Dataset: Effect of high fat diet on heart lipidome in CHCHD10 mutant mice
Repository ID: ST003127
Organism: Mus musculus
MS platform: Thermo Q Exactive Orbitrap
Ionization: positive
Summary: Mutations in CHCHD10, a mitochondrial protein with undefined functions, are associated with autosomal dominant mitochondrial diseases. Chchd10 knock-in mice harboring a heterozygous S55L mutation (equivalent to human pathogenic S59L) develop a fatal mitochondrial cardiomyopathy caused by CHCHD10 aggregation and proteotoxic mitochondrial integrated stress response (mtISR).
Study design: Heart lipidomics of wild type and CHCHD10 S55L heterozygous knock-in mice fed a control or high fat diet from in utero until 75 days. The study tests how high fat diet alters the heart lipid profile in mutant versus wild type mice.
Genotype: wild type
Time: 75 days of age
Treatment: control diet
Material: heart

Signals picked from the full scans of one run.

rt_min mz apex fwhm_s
14.07 763.5082 4.5e5 11
14.07 850.2505 4.4e5 6
14.07 739.5143 3.2e5 5
14.09 889.6205 7.3e5 6
14.09 800.5787 5.4e5 7
14.09 932.4937 4.1e5 4
14.09 852.2482 3.9e5 6
14.09 972.5082 3.7e5 6
14.11 808.5110 2.2e6 9
14.11 723.5383 1.8e6 7
14.11 910.5070 9.5e5 6
14.11 915.5264 3.7e5 5
14.13 920.5375 3.0e6 16
14.13 953.5007 1.6e6 10
14.15 853.0519 4.9e6 15
14.15 989.5374 1.0e6 15
14.15 826.5909 7.5e5 17
14.17 841.5530 1.8e6 12
14.19 921.5431 1.8e6 16
14.19 985.6746 1.3e6 16
14.19 388.3413 9.9e5 114
14.21 849.5418 1.7e6 13
14.21 434.7609 1.4e6 6
14.21 705.5513 9.8e5 10
14.21 954.5053 9.5e5 17
14.23 834.5264 3.9e6 12
14.23 704.5204 2.7e6 27
14.23 854.0520 1.3e6 15
14.23 914.5204 1.3e6 10
14.23 892.0300 4.8e5 12
14.26 830.4384 2.1e6 13
14.26 874.6041 9.0e5 13
14.28 768.5534 7.6e5 17
14.30 888.6221 1.1e6 28
14.32 736.4909 2.0e6 9
14.32 910.5059 7.8e5 9
14.32 706.5278 4.2e5 10
14.34 793.5563 5.2e5 12
14.38 897.4856 1.2e6 12
14.38 810.5933 4.5e5 13
14.38 774.5650 3.7e5 8
14.38 822.5640 3.2e5 10
14.38 856.5105 2.6e5 25
14.40 802.5342 4.6e6 19
14.40 903.4941 1.6e6 9
14.40 450.4293 4.1e5 9
14.42 818.5081 1.0e6 20
14.44 812.5191 4.4e6 12
14.44 738.5070 7.2e5 12
14.44 623.5021 6.9e5 10
14.44 509.5030 6.8e5 16
14.46 464.4453 4.1e6 12
14.46 824.5811 3.7e5 10
14.46 931.5188 3.4e5 18
14.46 486.4271 3.2e5 13
14.48 923.4998 2.1e6 13
14.48 834.4988 7.1e5 7
14.48 742.5379 4.8e5 9
14.48 925.5069 4.6e5 14
14.48 802.5934 3.8e5 9
14.48 739.3731 3.4e5 6
14.50 770.5103 7.0e5 12
14.50 840.5748 4.9e5 12
14.52 906.5985 2.6e6 12
14.52 820.5826 1.1e6 11
14.52 930.6047 8.2e5 12
14.52 991.4813 4.0e5 16
14.52 798.5631 4.0e5 12
14.52 945.4844 3.8e5 15
14.54 929.5101 2.0e6 16
14.54 924.5031 1.2e6 13
14.56 826.5343 2.6e6 13
14.56 800.4606 1.0e6 12
14.56 842.5064 7.2e5 12
14.56 339.2887 3.9e5 13
14.56 841.5759 3.0e5 12
14.56 807.4730 2.8e5 14
14.58 784.4866 4.4e6 12
14.58 752.5186 2.5e6 13
14.58 762.5403 1.9e6 12
14.58 768.4927 7.0e5 11
14.58 596.4871 3.5e5 12
14.58 941.4662 3.2e5 18
14.60 928.5884 6.0e5 16
14.61 834.6005 1.6e6 12
14.61 933.5458 3.2e5 11
14.61 1014.4883 2.8e5 13
14.63 651.5327 3.5e5 20
14.65 838.5346 4.7e5 19
14.65 601.4428 4.0e5 12
14.69 972.6661 4.5e5 13
14.73 784.5129 6.3e5 12
14.73 873.4823 5.7e5 9
14.75 857.5155 3.4e6 12
14.75 835.5303 2.9e6 13
14.75 814.5334 2.3e6 13
14.75 879.4946 8.4e5 12
14.77 704.5216 2.0e6 14
14.77 613.2708 3.2e5 18
14.77 963.5427 2.9e5 7
14.79 998.6838 4.3e5 9
14.81 788.5572 3.2e6 14
14.81 888.5102 3.5e5 9
14.81 958.5048 3.0e5 13
14.81 866.6229 2.8e5 16
14.83 686.1805 7.2e5 9
14.83 894.5412 6.4e5 14
14.83 756.6229 5.5e5 8
14.83 832.5082 5.1e5 8
14.85 779.5381 2.4e6 30
14.85 896.5351 1.8e6 13
14.85 829.0528 1.3e6 9
14.85 863.5103 6.5e5 16
14.85 886.5067 6.0e5 10
14.85 999.6851 3.7e5 10
14.85 422.7610 3.2e5 9
14.85 392.2868 3.2e5 8
14.85 738.6467 2.9e5 9
14.87 913.5263 3.8e6 14
14.87 810.5283 1.7e6 8
14.87 817.5584 7.2e5 10
14.87 961.6750 6.7e5 10
14.87 825.5374 5.2e5 6
14.87 926.5277 4.1e5 10
14.89 890.5214 7.4e5 10
14.89 850.6053 6.9e5 13
14.89 837.5402 5.9e5 18
14.89 908.4896 3.4e5 10
14.89 1016.6331 3.4e5 7
14.91 864.6178 1.2e6 15
14.91 806.7130 6.3e5 14
14.91 809.6815 3.9e5 16
14.91 948.5024 3.6e5 8
14.93 861.5457 4.8e6 12
14.93 883.5292 4.4e6 13
14.93 807.5082 1.2e6 12
14.93 821.5837 1.1e6 16
14.93 905.5079 7.5e5 14
14.93 899.5008 6.1e5 14
14.93 887.5104 4.6e5 34
14.95 734.5698 5.0e5 12
14.95 760.5624 4.5e5 22
14.97 846.5994 8.5e5 12
14.97 549.4870 6.9e5 16
14.97 712.4894 2.9e5 10
14.99 866.5896 3.4e5 10
14.99 856.5188 3.2e5 14
14.99 817.0175 2.9e5 8
15.00 870.5384 1.5e6 14
15.00 768.5520 5.0e5 10
15.00 755.5387 4.1e5 13
15.02 764.5579 4.8e6 12
15.02 794.5082 1.5e6 27
15.02 840.5472 1.3e6 19
15.02 626.2141 1.1e6 15
15.02 939.5401 4.7e5 16
15.02 786.5944 3.0e5 9
15.02 753.5245 2.7e5 14
15.02 596.4880 2.7e5 9
15.04 778.5348 5.0e6 28
15.04 647.5023 1.7e6 12
15.04 599.5023 1.5e6 13
15.04 483.4608 4.6e5 12
15.04 844.4392 3.7e5 14
15.04 872.4756 3.5e5 13
15.06 818.5081 7.4e5 20
15.06 692.5211 6.8e5 12
15.06 889.6422 6.4e5 10
15.08 802.5348 3.1e6 21
15.08 721.5847 1.1e6 10
15.08 482.4562 8.1e5 10
15.08 771.5171 6.2e5 14
15.08 627.2152 5.6e5 15
15.08 807.9962 4.1e5 7
15.08 638.4983 3.6e5 19
15.10 832.4855 2.8e6 15
15.10 792.5164 2.1e6 13
15.10 504.4380 8.0e5 11
15.10 814.4970 4.8e5 12
15.10 628.2128 4.6e5 14
15.10 848.4578 4.4e5 15
15.10 727.5137 3.5e5 9
15.10 894.4539 3.0e5 13
15.10 520.4123 2.7e5 9
15.10 760.5141 2.6e5 7
15.12 766.5363 5.5e5 14
15.12 917.4612 4.5e5 14
15.12 900.4698 3.4e5 13
15.12 731.7373 2.6e5 7
15.14 366.3725 4.6e6 12
15.14 711.5402 1.8e6 12
15.14 826.5940 7.4e5 22
15.14 796.5826 3.3e5 7
15.14 349.3459 2.7e5 12
15.14 692.5668 2.7e5 12
15.16 850.5928 2.3e6 18
15.16 819.5129 5.3e5 20
15.16 872.5769 3.7e5 14
15.18 791.5756 1.5e6 22
15.18 834.5262 5.5e5 15
15.20 848.5744 4.4e5 7
15.20 705.7217 3.4e5 11
15.20 447.3462 3.3e5 18
15.24 340.3568 2.6e6 11
15.24 760.4856 1.4e6 12
15.24 679.7063 6.0e5 8
15.24 824.5755 5.1e5 16
15.24 776.4611 3.0e5 9
15.26 810.6015 1.1e6 18
15.26 822.5979 8.8e5 15
15.26 837.5596 3.8e5 13
15.26 894.5409 3.2e5 15
15.26 906.5083 3.0e5 16
15.26 849.5780 2.8e5 9
15.28 738.5413 6.8e5 13
15.28 902.5252 3.2e5 17
15.30 464.4456 4.5e6 13
15.30 889.5268 2.5e6 14
15.30 786.5285 4.7e5 12
15.30 509.5035 4.1e5 13
15.30 924.5045 3.1e5 14
15.30 863.5568 2.8e5 17
15.32 872.5364 1.1e6 12
15.32 851.5518 5.4e5 13
15.32 937.6759 4.8e5 14
15.32 486.4275 4.5e5 12
15.32 908.6134 3.4e5 13
15.32 991.6365 3.0e5 11
15.32 923.4957 2.9e5 8
15.32 410.7607 2.7e5 7
15.34 874.5390 1.4e6 14
15.34 868.5284 1.3e6 13
15.34 846.5964 8.3e5 13
15.34 805.0503 7.3e5 9
15.34 905.5040 6.3e5 15
15.34 866.5212 4.1e5 14
15.35 782.6650 1.2e6 10
15.35 569.5406 1.1e6 12
15.35 783.5113 9.6e5 17
15.35 840.6214 6.3e5 19
15.37 875.6350 4.6e5 13
15.37 862.5077 3.2e5 13
15.39 762.5062 4.0e6 13
15.39 718.5373 1.4e6 22
15.39 861.5474 1.1e6 14
15.39 845.5863 5.6e5 21
15.39 760.5860 5.2e5 15
15.39 974.6835 2.8e5 8
15.41 883.5331 1.0e6 13
15.41 760.5611 5.6e5 14
15.41 991.4860 2.7e5 14
15.43 838.5346 1.1e6 10
15.43 885.6077 5.1e5 15
15.43 836.6154 2.9e5 12
15.45 876.4556 3.5e5 14
15.47 844.5813 9.0e5 25
15.47 724.6301 4.7e5 13
15.47 715.5750 3.7e5 14
15.47 688.4897 3.6e5 8
15.47 672.5180 2.7e5 12
15.49 785.4689 2.1e6 12
15.49 791.4794 2.0e6 12
15.49 792.5753 1.4e6 12
15.49 533.4149 5.9e5 21
15.49 806.5050 3.8e5 11
15.49 807.4537 3.3e5 11
15.49 928.5918 3.2e5 11
15.49 848.6385 2.8e5 11
15.49 803.4334 2.7e5 9
15.49 337.2731 2.7e5 13
15.51 576.4667 1.6e6 20
15.51 704.5220 6.4e5 13
15.51 468.5134 3.0e5 15
15.53 904.5876 2.5e6 14
15.53 632.5275 9.9e5 22
15.55 627.5339 2.2e6 12
15.55 553.3890 2.2e6 20
15.55 720.4955 1.9e6 12
15.55 909.5448 1.3e6 13
15.55 887.5617 1.2e6 12
15.55 741.5549 7.5e5 22
15.55 618.5116 7.3e5 20
15.55 742.4766 3.9e5 12
15.55 1046.6591 3.7e5 14
15.55 589.4603 2.9e5 19
15.57 1167.7025 1.4e6 14
15.57 602.5213 1.3e6 25
15.57 1197.7457 8.6e5 12
15.57 577.4687 6.9e5 18
15.57 569.3632 6.6e5 22
15.57 774.5353 4.5e5 16
15.57 1189.6853 3.7e5 14
15.57 604.4969 2.7e5 14
15.59 890.5734 1.7e6 13
15.59 613.5185 1.5e6 13
15.59 895.5296 1.1e6 12
15.59 873.5446 8.0e5 20
15.59 797.5799 5.7e5 18
15.59 633.5305 4.6e5 16
15.59 728.6039 3.2e5 15
15.61 750.5046 1.1e6 13
15.61 619.5153 3.0e5 18
15.63 564.4286 1.1e6 19
15.63 773.5320 8.2e5 15
15.63 569.3842 5.0e5 15
15.63 592.4604 4.8e5 14
15.63 585.3581 3.2e5 16
15.65 601.5183 3.3e6 25
15.65 822.5990 2.0e6 15
15.65 795.5154 1.9e6 16
15.65 817.4964 3.4e5 14
15.65 603.5254 3.3e5 22
15.65 838.5712 3.2e5 9
15.67 816.5883 4.7e6 13
15.67 836.5160 1.6e6 11
15.67 736.4873 4.5e5 8
15.67 852.4943 4.3e5 9
15.69 1181.7505 2.1e6 13
15.69 714.5064 1.8e6 14
15.69 799.5177 1.1e6 12
15.69 777.6116 4.7e5 11
15.71 802.4775 1.5e6 9
15.71 793.5076 8.6e5 12
15.73 880.5812 2.4e6 12
15.73 740.5582 1.3e6 13
15.73 896.5601 6.1e5 8
15.74 746.5119 1.8e6 13
15.74 827.5955 8.9e5 8
15.74 956.6740 7.0e5 12
15.74 810.5341 5.8e5 13
15.74 623.5028 4.8e5 13
15.74 797.5255 4.7e5 18
15.74 768.4931 3.3e5 9
15.76 478.4613 1.9e6 8
15.76 754.5501 1.8e6 14
15.76 794.5107 9.6e5 13
15.76 750.5617 4.6e5 11
15.76 809.4904 4.4e5 12
15.78 820.5842 2.2e6 13
15.78 890.6324 6.6e5 6
15.78 876.6215 4.4e5 7
15.78 732.5435 3.5e5 9
15.78 802.5927 3.3e5 6
15.78 722.5683 2.9e5 7
15.80 939.5427 1.7e6 7
15.80 826.5953 1.6e6 12
15.80 812.5155 1.3e6 6
15.80 922.5505 9.7e5 6
15.80 775.5447 5.0e5 7
15.80 987.6912 4.5e5 6
15.80 714.5426 3.3e5 8
15.80 955.5200 2.9e5 8
15.82 776.5579 5.1e6 9
15.82 832.6666 3.2e6 6
15.82 836.5965 2.6e6 9
15.82 913.5241 2.0e6 6
15.82 798.5041 7.8e5 9
15.82 339.2888 6.9e5 10
15.82 908.6163 6.5e5 7
15.82 927.5805 3.9e5 5
15.84 766.5709 1.7e6 8
15.86 462.1459 1.3e6 18
15.86 738.5034 1.3e6 7
15.88 372.3183 1.3e6 222
15.90 422.7620 5.9e5 7
15.96 445.1198 2.2e6 13
16.03 790.5743 3.4e6 9
16.11 788.5229 1.6e6 13
16.13 764.5566 2.4e6 18
16.13 569.5409 1.8e6 10
16.15 908.6148 1.4e6 10
16.17 831.5671 1.8e6 20
16.17 762.5006 1.3e6 13
16.19 814.5363 3.1e6 20
16.19 882.5951 2.8e6 8
16.19 846.5314 2.0e6 16
16.19 766.5266 1.6e6 12
16.19 802.5930 1.2e6 7
16.19 864.6195 8.8e5 20
16.21 933.5446 2.6e6 10
16.22 870.5362 4.7e6 12
16.22 829.0545 1.2e6 9
16.22 372.3186 1.1e6 20
16.22 628.5369 7.6e5 13
16.22 714.5073 7.6e5 9
16.22 888.5664 6.6e5 8
16.24 778.5748 4.3e6 12
16.24 884.6118 2.8e6 16
16.24 913.5254 2.0e6 9
16.24 939.5408 8.7e5 6
16.24 818.0575 7.1e5 5
16.24 778.5381 6.6e5 10
16.24 798.5958 5.0e5 7
16.24 718.5346 4.9e5 5
16.26 794.5098 3.1e6 9
16.26 792.5894 3.1e6 14
16.26 841.5575 1.5e6 13
16.26 1180.3338 5.4e5 6
16.28 531.4079 1.5e6 29
16.28 815.5384 1.3e6 14
